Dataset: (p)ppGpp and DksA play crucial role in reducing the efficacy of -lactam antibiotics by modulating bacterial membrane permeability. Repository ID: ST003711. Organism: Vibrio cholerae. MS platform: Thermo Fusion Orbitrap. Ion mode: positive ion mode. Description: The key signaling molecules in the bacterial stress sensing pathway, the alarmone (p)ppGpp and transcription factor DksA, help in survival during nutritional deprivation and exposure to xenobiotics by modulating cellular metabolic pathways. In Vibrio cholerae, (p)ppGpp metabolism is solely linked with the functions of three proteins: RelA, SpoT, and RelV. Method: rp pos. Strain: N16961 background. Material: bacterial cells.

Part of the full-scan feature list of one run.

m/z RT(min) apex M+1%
746.5627 11.38 2.1e4 50
410.4720 11.38 1.0e4 -
333.3000 11.38 9.3e3 -
175.9853 11.38 8.1e3 -
378.3350 11.41 2.0e4 -
730.4753 11.41 1.9e4 85
723.9924 11.41 9.6e3 -
533.2851 11.44 4.7e4 -
622.6128 11.44 3.3e4 40
498.4881 11.44 2.9e4 -
475.2820 11.44 2.4e4 -
356.3160 11.44 1.8e4 -
285.2215 11.44 1.4e4 -
310.3105 11.44 1.2e4 -
734.4708 11.44 8.5e3 -
127.0754 11.44 8.4e3 -
581.9044 11.44 8.3e3 -
259.0665 11.44 6.2e3 -
427.2516 11.47 4.3e4 -
467.2442 11.47 2.7e4 -
716.2829 11.47 1.4e4 -
317.1411 11.47 1.1e4 -
557.4134 11.47 9.0e3 -
734.5320 11.47 7.9e3 -
715.0010 11.50 2.0e4 -
480.5504 11.50 1.2e4 -
385.2263 11.50 8.1e3 -
716.3196 11.50 7.8e3 -
284.2666 11.50 7.2e3 -
368.4251 11.53 2.4e4 -
662.4760 11.53 1.8e4 50
725.4786 11.53 1.5e4 -
816.4479 11.53 1.4e4 -
740.5358 11.53 1.3e4 -
120.9807 11.53 1.3e4 -
151.0452 11.53 1.3e4 -
736.8438 11.53 9.6e3 -
206.1023 11.53 8.9e3 -
125.0390 11.53 8.6e3 -
717.6919 11.53 8.4e3 -
191.9721 11.53 7.5e3 -
727.5074 11.56 4.1e4 117
743.9827 11.56 2.6e4 -
716.7623 11.56 2.3e4 -
704.4871 11.56 2.2e4 37
485.8430 11.56 2.0e4 46
800.4751 11.56 1.9e4 -
416.7457 11.56 1.5e4 -
379.7348 11.56 1.5e4 -
370.7482 11.56 1.3e4 -
551.5036 11.56 1.2e4 -
628.2673 11.56 9.5e3 -
120.0198 11.56 9.1e3 -
674.4746 11.56 8.4e3 -
882.5700 11.56 7.9e3 -
121.0165 11.56 7.7e3 -
712.5125 11.59 4.6e4 40
711.4533 11.59 3.5e4 -
721.6469 11.59 3.3e4 -
275.2370 11.59 2.3e4 -
712.4461 11.59 1.5e4 -
722.6597 11.59 1.4e4 -
447.3466 11.59 1.3e4 -
760.4505 11.59 1.2e4 -
755.4826 11.59 9.2e3 -
477.2928 11.62 1.3e4 -
406.3294 11.65 4.9e4 21
551.4937 11.65 4.8e4 -
550.8631 11.65 3.1e4 -
647.4643 11.65 2.1e4 39
563.5036 11.65 1.2e4 -
666.4974 11.65 1.2e4 -
418.3530 11.68 3.2e4 -
678.4706 11.68 3.0e4 44
430.2013 11.68 2.4e4 -
429.2402 11.68 2.1e4 -
761.4867 11.68 2.0e4 -
420.3318 11.68 1.8e4 -
663.4541 11.68 1.7e4 -
623.5360 11.68 1.1e4 -
723.5093 11.71 4.7e4 -
401.2480 11.71 4.4e4 -
435.2052 11.71 3.9e4 -
903.1236 11.71 3.6e4 89
887.6269 11.71 3.3e4 107
419.2296 11.71 3.3e4 -
441.2004 11.71 3.2e4 -
696.4891 11.71 2.8e4 62
287.2369 11.71 2.3e4 -
340.3573 11.71 2.3e4 -
466.3506 11.71 2.3e4 -
628.4995 11.73 2.8e4 -
421.2537 11.73 2.3e4 -
521.8806 11.73 2.0e4 -
559.5176 11.73 1.9e4 -
672.5262 11.73 1.8e4 -
493.2507 11.73 1.7e4 -
312.3261 11.73 1.2e4 -
233.1149 11.73 1.1e4 -
584.4735 11.76 3.2e4 -
589.4288 11.76 1.6e4 -
589.5194 11.76 1.1e4 -
766.5602 11.79 4.6e4 44
540.4471 11.79 4.6e4 35
501.3763 11.79 4.4e4 -
452.3947 11.79 3.9e4 -
413.3240 11.79 3.5e4 -
408.3686 11.79 2.8e4 -
545.4027 11.79 2.7e4 35
391.3417 11.79 2.2e4 -
537.5356 11.79 2.1e4 -
369.2976 11.79 2.1e4 -
479.3942 11.79 2.0e4 -
752.0002 11.79 1.7e4 64
435.3681 11.79 1.6e4 -
727.5076 11.79 1.5e4 -
737.9853 11.82 4.7e4 74
737.0053 11.82 3.8e4 56
754.4788 11.82 3.0e4 47
370.7580 11.82 2.5e4 61
724.9773 11.82 2.3e4 102
485.8430 11.82 2.2e4 65
805.4537 11.82 2.1e4 45
787.4801 11.82 2.0e4 47
709.4810 11.82 1.9e4 96
750.9929 11.82 1.9e4 -
733.4322 11.82 1.8e4 -
416.7456 11.82 1.5e4 -
379.7349 11.82 1.5e4 -
372.7168 11.82 1.5e4 -
791.4820 11.82 1.4e4 -
715.0013 11.82 1.3e4 -
775.4210 11.82 9.3e3 -
384.7463 11.82 9.0e3 -
800.4750 11.85 3.5e4 37
765.4657 11.85 3.3e4 43
168.9804 11.85 2.1e4 -
103.0068 11.85 1.4e4 -
372.7280 11.85 1.3e4 -
784.4979 11.85 1.3e4 -
419.7147 11.85 1.3e4 -
728.4627 11.85 1.3e4 -
233.0769 11.85 1.3e4 -
779.4380 11.85 1.2e4 -
628.2670 11.85 9.1e3 -
415.1828 11.85 9.1e3 -
335.1653 11.85 8.7e3 -
366.7272 11.85 8.6e3 -
330.3367 11.88 2.4e4 -
152.9693 11.88 2.1e4 -
774.4588 11.88 2.0e4 42
790.4469 11.88 1.8e4 70
358.3680 11.88 1.3e4 -
175.9853 11.88 1.2e4 -
452.2773 11.88 1.0e4 -
388.3421 11.88 9.4e3 -
118.9903 11.88 9.2e3 -
154.9647 11.88 8.5e3 -
739.4504 11.88 8.0e3 -
817.4662 11.88 7.9e3 -
365.1055 11.88 7.4e3 -
760.4511 11.91 4.7e4 26
381.2976 11.91 3.3e4 25
760.4861 11.91 2.7e4 -
134.9587 11.91 1.9e4 -
734.4701 11.91 1.9e4 54
71.9520 11.91 1.6e4 -
351.7229 11.91 1.6e4 -
105.0398 11.91 1.5e4 -
167.0227 11.91 1.4e4 -
422.2042 11.91 1.4e4 -
194.9999 11.91 1.3e4 -
363.7230 11.91 1.2e4 -
472.8352 11.91 1.0e4 -
764.4303 11.91 1.0e4 -
121.9887 11.91 9.8e3 -
393.2976 11.94 4.7e4 25
478.3680 11.94 2.7e4 29
177.0071 11.94 1.8e4 -
180.9842 11.94 1.5e4 -
199.0941 11.94 1.1e4 -
217.0384 11.94 9.8e3 -
175.0359 11.94 9.3e3 -
257.1359 11.94 8.7e3 -
203.1431 11.94 8.1e3 -
185.0806 11.94 6.5e3 -
162.9737 11.97 4.2e4 -
174.9756 11.97 2.2e4 -
138.9894 11.97 1.4e4 -
158.0125 11.97 1.4e4 -
136.0044 11.97 1.4e4 -
345.1950 11.97 1.2e4 -
524.3711 11.97 1.2e4 -
442.3010 11.97 1.1e4 -
131.9614 11.97 1.1e4 -
197.1148 11.97 1.0e4 -
131.0017 11.97 9.2e3 -
371.1742 11.97 9.0e3 -
302.3054 11.97 8.6e3 -
142.0350 11.97 7.4e3 -
